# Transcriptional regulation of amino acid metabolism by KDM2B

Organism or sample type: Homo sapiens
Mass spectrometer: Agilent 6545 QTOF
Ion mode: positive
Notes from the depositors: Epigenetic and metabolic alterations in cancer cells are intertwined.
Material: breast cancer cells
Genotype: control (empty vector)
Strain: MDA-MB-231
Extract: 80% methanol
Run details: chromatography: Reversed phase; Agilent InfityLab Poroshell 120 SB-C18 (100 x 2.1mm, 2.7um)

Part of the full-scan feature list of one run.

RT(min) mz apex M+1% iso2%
2.76 223.979 5.9e5 - -
2.76 107.052 5.6e5 - -
2.76 448.210 5.2e5 23 -
2.76 353.092 5.0e5 11 30
2.76 317.115 4.7e5 18 -
2.76 447.201 2.9e5 - -
2.76 347.148 2.0e5 - -
2.76 139.111 1.9e5 - -
2.76 323.047 1.8e5 - -
2.76 237.995 1.7e5 - -
2.77 216.054 2.0e5 - -
2.84 333.569 1.2e6 22 -
2.84 322.106 9.8e5 11 -
2.84 152.056 8.2e5 - -
2.84 360.529 2.8e5 29 -
2.84 288.064 2.2e5 - -
2.84 720.049 2.0e5 47 16
2.85 146.081 1.0e6 - -
2.85 153.091 2.1e5 - -
2.85 400.182 2.1e5 - -
2.88 369.012 5.2e5 11 5
2.88 537.167 2.6e5 28 -
2.89 291.069 8.7e5 10 -
2.90 175.985 4.2e5 - -
2.91 261.144 4.0e5 - -
2.91 131.070 2.0e5 - -
2.93 249.054 2.3e5 - -
2.95 87.092 2.1e5 - -
2.96 102.092 1.2e6 - -
2.96 160.075 6.9e5 - -
2.96 177.102 5.2e5 10 -
2.96 330.059 1.7e5 - -
2.97 273.050 8.7e5 9 5
2.97 304.988 4.8e5 - -
2.97 349.986 2.9e5 - -
2.97 350.994 2.2e5 14 -
2.97 268.096 1.8e5 - -
2.98 176.037 1.0e6 - -
2.98 233.058 2.8e5 - -
2.99 203.138 3.9e5 - -
3.00 136.021 2.7e5 - -
3.00 235.634 2.3e5 - -
3.02 148.973 3.2e5 - -
3.02 276.144 3.1e5 - -
3.02 337.080 2.0e5 - -
3.03 144.065 1.1e6 - -
3.03 126.055 3.9e5 - -
3.03 83.050 2.2e5 - -
3.03 198.073 1.9e5 - -
3.04 122.096 4.7e5 - -
3.04 375.114 2.3e5 11 -
3.04 87.081 2.3e5 - -
3.05 362.102 3.7e5 22 -
3.08 169.122 2.6e5 - -
3.09 148.042 6.6e5 - -
3.09 265.977 2.5e5 - -
3.09 124.039 1.7e5 - -
3.10 239.106 1.5e6 8 3
3.10 216.030 1.0e6 - -
3.10 122.027 8.8e5 - -
3.10 293.972 7.6e5 - -
3.10 279.993 5.2e5 - -
3.10 292.965 4.7e5 - -
3.10 235.169 2.9e5 - -
3.10 152.969 1.9e5 - -
3.11 666.130 6.8e5 25 6
3.11 143.081 3.3e5 - -
3.11 283.944 2.3e5 - -
3.11 109.101 2.3e5 - -
3.12 333.569 2.5e5 26 -
3.13 199.180 3.8e5 - -
3.15 261.144 1.2e6 - -
3.15 119.086 4.1e5 - -
3.15 101.060 3.6e5 - -
3.15 262.165 2.6e5 - -
3.15 189.123 2.5e5 - -
3.16 152.070 1.7e5 - -
3.17 104.107 5.4e5 - -
3.20 380.111 6.9e5 18 4
3.20 204.086 5.8e5 - -
3.22 188.128 2.4e5 - -
3.23 161.981 2.8e5 - -
3.23 87.092 2.3e5 - -
3.23 153.127 2.0e5 - -
3.24 115.039 4.3e5 - -
3.24 187.008 2.9e5 - -
3.25 203.138 8.5e5 - -
3.25 200.091 2.5e5 - -
3.30 327.121 2.6e5 - -
3.32 151.096 1.3e6 - -
3.33 168.123 7.4e5 - -
3.33 196.154 5.1e5 - -
3.33 136.112 2.1e5 - -
3.35 350.101 4.1e5 13 -
3.36 556.138 1.2e6 24 9
3.36 215.048 3.8e5 - -
3.36 209.981 2.8e5 - -
3.37 189.123 5.7e5 - -
3.37 191.972 4.5e5 - -
3.37 310.059 4.2e5 12 6
3.37 193.987 1.7e5 - -
3.39 464.081 4.4e5 12 -
3.43 310.139 4.8e5 16 -
3.46 251.069 1.0e6 - -
3.46 297.108 4.2e5 13 -
3.46 143.106 2.6e5 - -
3.47 153.091 1.9e5 - -
3.50 194.117 5.3e5 20 -
3.51 127.073 4.6e5 - -
3.51 236.034 2.3e5 - -
3.51 252.161 2.1e5 - -
3.51 220.171 1.9e5 - -
3.51 192.120 1.9e5 - -
3.52 87.081 4.5e5 - -
3.52 310.175 1.7e5 - -
3.53 180.069 2.4e5 - -
3.54 204.123 2.1e5 - -
3.54 168.980 2.0e5 - -
3.54 153.127 1.8e5 - -
3.56 217.154 3.2e5 - -
3.57 245.059 2.0e5 - -
3.58 209.092 8.1e5 11 -
3.58 311.123 2.9e5 16 -
3.60 380.111 1.3e6 14 5
3.61 215.048 9.3e5 8 -
3.61 169.061 3.3e5 - -
3.61 278.116 2.0e5 - -
3.64 160.075 5.7e5 - -
3.65 131.961 2.0e5 - -
3.66 294.144 3.5e5 - -
3.66 267.097 3.3e5 - -
3.68 172.976 4.1e5 - -
3.68 401.213 2.3e5 14 -
3.68 157.122 2.0e5 - -
3.70 122.096 1.2e6 - -
3.70 104.107 6.0e5 - -
3.70 372.211 2.0e5 42 -
3.70 167.106 1.9e5 - -
3.71 295.095 2.0e5 - -
3.72 181.987 1.5e6 - -
3.72 130.963 3.0e5 - -
3.72 267.134 2.0e5 - -
3.72 360.139 1.9e5 16 -
3.73 281.113 4.7e5 17 -
3.77 380.111 3.8e5 13 -
3.78 260.160 3.0e5 - -
3.81 134.996 6.9e5 - -
3.81 185.974 1.7e5 - -
3.82 127.039 1.8e5 - -
3.86 205.015 4.4e5 - -
3.87 144.065 1.3e6 - -
3.87 250.093 3.1e5 - -
3.87 371.192 1.9e5 22 -
3.90 125.060 1.9e5 - -
3.91 149.012 7.3e5 - -
3.91 194.117 5.1e5 - -
3.91 310.914 2.2e5 - -
3.91 289.049 2.2e5 - -
3.91 204.123 1.9e5 - -
3.92 166.985 4.0e5 - -
3.95 255.982 5.1e5 - -
3.95 288.195 3.3e5 - -
3.95 152.128 2.4e5 - -
3.95 139.123 2.1e5 - -
3.96 431.089 1.2e6 22 -
3.96 94.042 8.8e5 - -
3.96 237.086 8.5e5 - -
3.96 250.038 6.3e5 17 -
3.96 311.008 3.8e5 - -
3.96 421.060 3.4e5 26 -
3.96 270.006 2.1e5 - -
3.96 153.090 1.9e5 - -
3.96 534.190 1.8e5 - -
3.96 238.016 1.8e5 - -
3.98 95.049 1.5e6 - -
3.98 297.029 1.3e6 11 -
3.98 385.084 1.1e6 16 -
3.98 550.164 8.5e5 43 -
3.98 93.070 5.1e5 - -
3.98 109.065 5.0e5 - -
3.98 549.155 4.0e5 - -
3.98 264.015 3.6e5 - -
3.98 714.234 3.2e5 71 -
3.98 190.180 3.0e5 - -
3.98 204.041 2.6e5 - -
3.99 91.055 8.2e5 - -
3.99 430.081 4.4e5 - -
3.99 105.070 3.1e5 - -
3.99 151.075 2.3e5 - -
4.00 211.144 4.0e5 - -
4.00 491.143 3.3e5 23 -
4.01 232.180 3.5e5 - -
4.01 397.961 1.7e5 - -
4.06 206.102 2.2e5 - -
4.06 234.133 2.1e5 - -
4.08 167.971 1.7e5 - -
4.10 239.175 2.0e5 - -
4.11 127.039 2.5e5 - -
4.11 265.121 1.9e5 - -
4.13 232.154 1.0e6 11 -
4.13 263.095 9.5e5 - -
4.13 215.048 3.9e5 - -
4.14 208.063 6.8e5 - -
4.14 245.059 1.9e5 - -
4.15 102.970 2.3e5 - -
4.18 221.092 3.1e5 - -
4.21 311.123 3.6e5 15 -
4.22 295.129 3.6e5 30 -
4.22 251.077 2.0e5 - -
4.23 160.096 2.9e5 - -
4.23 227.102 2.7e5 - -
4.27 161.981 3.1e5 - -
4.28 219.134 1.2e6 - -
4.28 247.128 8.1e5 - -
4.28 281.149 4.9e5 15 -
4.28 415.127 4.1e5 15 -
4.28 263.069 2.2e5 - -
4.28 168.007 1.8e5 - -
4.29 261.144 2.9e5 - -
4.30 246.144 9.3e5 - -
4.30 439.182 3.0e5 27 -
4.31 189.123 2.2e5 - -
4.35 376.567 3.5e5 63 -
4.37 134.996 7.3e5 - -
4.37 434.121 5.0e5 16 -
4.37 204.086 2.0e5 - -
4.42 198.209 6.2e5 26 -
4.42 260.160 4.8e5 - -
4.42 449.223 1.9e5 22 -
4.43 87.092 2.7e5 - -
4.45 493.147 1.2e6 24 9
4.45 461.209 9.8e5 19 -
4.45 184.096 8.2e5 - -
4.45 290.175 6.7e5 - -
4.45 306.063 4.8e5 12 -
4.45 492.138 4.5e5 - -
4.45 245.117 4.5e5 - -
4.45 307.186 3.4e5 - -
4.45 439.228 3.1e5 - -
4.45 304.069 3.0e5 - -
4.45 318.046 2.9e5 - -
4.45 335.197 2.0e5 - -
4.45 98.023 2.0e5 - -
4.45 309.005 2.0e5 - -
4.45 312.010 1.7e5 - -
4.46 237.123 1.2e6 12 8
4.46 310.014 4.5e5 - -
4.46 127.075 2.2e5 - -
4.46 258.074 2.2e5 - -
4.46 419.966 2.0e5 - -
4.46 151.112 1.9e5 - -
4.46 367.187 1.7e5 - -
4.47 300.289 1.7e5 24 -
4.50 346.160 2.0e5 12 -
4.53 209.102 1.7e5 - -
4.58 152.128 1.2e6 - -
4.58 180.159 7.9e5 - -
4.58 135.101 6.6e5 - -
4.58 212.149 5.6e5 - -
4.58 240.180 4.8e5 - -
4.58 87.081 2.8e5 - -
4.58 224.166 2.0e5 - -
4.59 189.123 7.8e5 - -
4.59 308.898 1.7e5 - -
4.60 233.149 1.3e6 - -
4.61 493.196 3.0e5 18 -
4.63 302.196 4.1e5 13 -
4.63 230.935 2.2e5 - -
4.65 219.174 1.8e5 - -
4.66 133.079 1.2e6 - -
4.66 243.133 3.9e5 - -
4.67 117.102 6.0e5 - -
4.68 449.223 2.3e5 22 -
4.71 159.112 1.1e6 8 -
4.71 382.197 3.2e5 19 -
4.71 151.112 2.0e5 - -
4.73 87.092 2.5e5 - -
4.74 232.180 4.2e5 - -
4.74 111.081 1.7e5 - -
4.75 281.098 1.7e5 - -
4.80 206.102 4.3e5 - -
4.81 231.170 2.4e5 - -
4.85 146.117 8.9e5 - -
4.85 219.185 1.8e5 - -
4.86 151.075 2.1e5 - -
4.87 145.990 4.1e5 - -
4.87 153.138 2.9e5 - -
4.87 151.112 1.8e5 - -
4.89 412.711 3.4e5 44 -
4.91 218.994 1.9e5 - -
4.92 180.159 1.5e6 - -
4.93 135.101 1.3e6 - -
4.93 224.166 2.9e5 - -
4.96 245.059 1.3e6 8 -
4.96 290.116 2.7e5 - -
5.00 151.112 1.9e5 - -
5.01 260.160 2.0e5 - -
5.01 219.185 1.9e5 - -
5.01 281.911 1.8e5 - -
5.02 125.039 1.7e5 - -
5.03 113.060 3.3e5 - -
5.05 387.271 2.1e5 - -
5.07 253.118 1.2e6 12 -
5.07 197.128 1.9e5 - -
5.09 280.129 5.8e5 15 -
5.09 367.149 4.1e5 15 -
5.09 165.112 2.9e5 - -
5.09 182.138 1.7e5 - -
5.10 188.128 2.6e5 - -
5.12 130.159 3.4e5 - -
5.14 200.091 6.4e5 - -
5.14 282.990 3.4e5 11 -
5.14 243.182 2.1e5 31 -
5.20 229.154 2.0e5 - -
5.21 294.144 7.6e5 - -
5.21 294.993 3.7e5 - -
5.22 227.079 8.1e5 - -
5.22 144.080 7.6e5 - -
5.22 118.065 7.4e5 - -
5.22 304.014 7.0e5 - -
5.22 463.106 5.8e5 26 -
5.22 289.049 4.7e5 - -
5.22 167.154 4.4e5 15 -
5.22 250.154 3.5e5 - -
5.22 295.165 3.3e5 19 -
5.22 303.026 2.6e5 - -
5.22 336.040 2.4e5 24 -
5.22 436.972 2.1e5 17 -
5.22 221.092 2.0e5 - -
5.22 218.138 1.9e5 - -
5.23 87.081 3.0e5 - -
5.24 223.107 2.7e5 - -
5.24 127.039 2.1e5 - -
5.24 292.174 2.1e5 - -
5.25 231.170 3.7e5 - -
5.25 229.118 2.6e5 - -
5.31 237.127 9.5e5 11 -
5.32 144.065 9.9e5 - -
5.32 324.093 9.6e5 10 4
5.32 136.061 7.9e5 - -
5.32 314.091 4.6e5 14 -
5.32 150.058 4.1e5 - -
5.32 398.022 3.3e5 14 -
5.32 338.108 3.2e5 17 -
5.32 296.081 2.9e5 13 -
5.32 274.175 2.8e5 10 30
5.32 291.993 2.2e5 - -
5.32 323.096 2.1e5 - -
5.34 208.063 5.8e5 - -
5.34 222.079 5.7e5 - -
5.34 235.169 2.9e5 - -
5.34 428.747 2.1e5 41 -
5.34 253.121 1.9e5 - -
5.35 117.102 5.9e5 - -
5.35 347.191 2.1e5 - -
5.38 309.906 3.9e5 - -
5.38 224.166 1.8e5 - -
5.39 152.128 8.4e5 - -
5.39 180.159 6.2e5 - -
5.39 383.149 1.7e5 - -
5.41 310.149 1.9e5 - -
5.42 281.113 6.3e5 16 -
5.42 413.202 2.3e5 18 -
5.42 293.112 1.7e5 - -
5.43 267.133 8.5e5 18 -
5.43 192.065 5.4e5 - -
5.46 262.165 1.7e5 - -
5.48 270.154 3.0e5 - -
5.49 133.101 1.1e6 - -
5.50 295.129 1.4e6 16 2
5.50 284.206 5.0e5 - -
5.55 229.154 2.7e5 - -
5.62 166.985 6.5e5 - -
5.62 191.972 3.2e5 - -
5.63 377.185 6.5e5 15 -
5.63 393.180 2.5e5 10 -
5.64 254.102 1.8e5 - -
5.67 125.039 1.9e5 - -
5.69 263.142 4.2e5 - -
5.69 279.136 2.3e5 16 -
5.69 180.138 1.7e5 - -
5.74 247.074 7.4e5 - -
5.74 168.980 2.6e5 - -
5.77 258.662 1.3e6 25 -
5.77 181.169 2.1e5 - -
5.78 269.095 3.1e5 16 -
5.78 216.195 3.1e5 - -
5.78 127.075 2.1e5 - -
5.79 190.107 4.6e5 - -
5.80 181.028 1.9e5 - -
5.81 129.091 7.8e5 - -
5.81 160.133 7.8e5 - -
5.81 147.101 2.2e5 - -
5.83 118.086 4.7e5 - -
5.85 120.081 2.0e5 - -
5.86 180.102 8.9e5 - -
5.86 125.096 2.0e5 - -
5.87 130.159 9.5e5 - -
5.87 120.979 1.9e5 - -
5.91 171.989 3.1e5 - -
